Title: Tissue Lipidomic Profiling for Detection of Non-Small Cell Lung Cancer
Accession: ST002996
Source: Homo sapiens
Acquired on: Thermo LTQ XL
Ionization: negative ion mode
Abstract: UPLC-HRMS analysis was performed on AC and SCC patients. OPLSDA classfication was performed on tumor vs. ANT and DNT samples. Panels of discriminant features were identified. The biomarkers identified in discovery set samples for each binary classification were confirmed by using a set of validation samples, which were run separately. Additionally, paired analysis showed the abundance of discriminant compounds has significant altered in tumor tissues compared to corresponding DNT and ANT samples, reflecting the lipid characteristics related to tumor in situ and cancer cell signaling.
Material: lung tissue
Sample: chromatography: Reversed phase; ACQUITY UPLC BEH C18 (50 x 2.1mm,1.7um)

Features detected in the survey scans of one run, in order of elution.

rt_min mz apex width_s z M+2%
16.82 166.0400 5.2e4 17 - -
16.84 250.0442 5.7e4 12 - -
16.84 499.0975 5.4e4 26 - -
16.84 648.9143 5.3e4 28 - -
16.86 147.0299 6.2e4 28 - -
16.88 145.0858 6.4e4 29 - -
16.88 279.9884 5.8e4 8 - -
16.89 163.0138 5.6e4 23 - -
16.89 545.0710 5.4e4 59 - -
16.91 215.0565 6.2e4 58 - -
16.91 352.7075 5.7e4 16 - -
16.91 161.0094 5.5e4 35 - -
16.93 143.0351 9.1e4 10 - -
16.93 788.5457 6.4e4 21 - -
16.93 174.8599 5.7e4 20 - -
16.93 439.0865 5.6e4 27 - -
16.93 121.0030 5.2e4 21 - -
16.95 139.0057 2.8e5 9 - -
16.95 181.0825 6.6e4 13 - -
16.95 177.8590 5.2e4 14 - -
16.97 178.8578 5.7e4 19 - -
16.99 140.0705 6.7e5 16 - -
16.99 455.1352 6.4e4 7 - -
16.99 160.0141 6.3e4 30 - -
16.99 507.1121 6.3e4 13 - -
17.01 189.0409 5.3e4 20 - -
17.03 126.9086 5.8e4 15 - -
17.03 607.2643 5.4e4 35 - -
17.05 156.0654 5.6e4 13 - -
17.07 139.0501 5.5e4 32 - -
17.07 118.0285 5.2e4 17 - -
17.09 139.0058 3.3e5 30 - -
17.11 131.0351 1.0e5 21 - -
17.11 145.0500 8.2e4 22 - -
17.13 181.0624 1.6e5 29 - -
17.13 236.0285 6.7e4 48 - -
17.15 130.0497 6.3e4 48 - -
17.15 150.0297 5.9e4 29 - -
17.15 819.2002 5.5e4 20 - -
17.17 499.0973 5.2e4 24 - -
